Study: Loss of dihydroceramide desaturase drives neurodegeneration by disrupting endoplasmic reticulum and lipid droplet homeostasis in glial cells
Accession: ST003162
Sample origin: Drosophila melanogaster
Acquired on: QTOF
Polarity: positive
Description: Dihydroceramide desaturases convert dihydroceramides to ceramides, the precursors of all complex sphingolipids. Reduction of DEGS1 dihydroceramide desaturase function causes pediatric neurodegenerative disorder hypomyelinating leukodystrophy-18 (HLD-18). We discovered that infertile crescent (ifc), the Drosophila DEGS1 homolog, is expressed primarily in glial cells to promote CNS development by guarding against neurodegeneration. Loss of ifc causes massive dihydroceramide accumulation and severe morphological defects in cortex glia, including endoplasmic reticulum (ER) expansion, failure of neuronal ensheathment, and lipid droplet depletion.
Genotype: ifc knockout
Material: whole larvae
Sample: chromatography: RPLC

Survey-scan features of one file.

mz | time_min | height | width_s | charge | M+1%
729.514 | 14.58 | 9.2e3 | 9 | - | -
1430.521 | 14.58 | 8.8e3 | 6 | 1 | 58
184.073 | 14.58 | 5.2e3 | 6 | - | -
745.485 | 14.58 | 4.3e3 | 9 | - | -
1416.004 | 14.58 | 3.0e3 | 4 | 1 | 92
717.018 | 14.58 | 2.8e3 | 6 | - | -
825.477 | 14.58 | 2.4e3 | 8 | - | -
1434.014 | 14.58 | 1.5e3 | 6 | 2 | 131
1138.235 | 14.58 | 1.5e3 | 6 | 2 | 91
1083.247 | 14.58 | 1.4e3 | 5 | 2 | 72
1135.747 | 14.58 | 1.3e3 | 5 | 2 | 92
1101.260 | 14.59 | 2.6e3 | 6 | 2 | 143
757.488 | 14.59 | 2.1e3 | 7 | 2 | 91
1120.749 | 14.59 | 1.8e3 | 6 | 1 | 75
1459.989 | 14.59 | 1.7e3 | 6 | - | -
1075.254 | 14.59 | 1.5e3 | 6 | 2 | 149
1421.528 | 14.59 | 1.4e3 | 6 | - | -
1087.254 | 14.59 | 1.4e3 | 6 | - | -
1462.003 | 14.59 | 1.4e3 | 6 | - | -
903.471 | 14.60 | 3.0e3 | 9 | - | -
1102.762 | 14.60 | 2.2e3 | 6 | - | -
1109.247 | 14.60 | 2.1e3 | 6 | 2 | 87
1177.735 | 14.60 | 1.8e3 | 7 | - | -
724.501 | 14.60 | 1.4e3 | 7 | - | -
674.476 | 14.61 | 2.7e3 | 8 | - | -
856.462 | 14.61 | 1.8e3 | 13 | - | -
1498.005 | 14.61 | 1.7e3 | 7 | 1 | 119
836.470 | 14.61 | 1.3e3 | 10 | - | -
788.474 | 14.62 | 3.1e3 | 10 | - | -
1107.243 | 14.62 | 1.6e3 | 7 | - | -
791.484 | 14.62 | 1.5e3 | 8 | - | -
784.465 | 14.62 | 9.3e3 | 10 | 1 | 45
846.455 | 14.62 | 2.7e3 | 12 | - | -
930.466 | 14.62 | 1.8e3 | 12 | 1 | 66
826.474 | 14.62 | 1.3e3 | 8 | - | -
833.623 | 14.63 | 4.5e3 | 11 | 1 | 50
524.432 | 14.63 | 3.7e3 | 6 | 1 | 39
946.435 | 14.63 | 1.8e3 | 12 | 1 | 55
862.479 | 14.64 | 9.0e3 | 12 | 1 | 47
914.493 | 14.64 | 3.0e3 | 11 | - | -
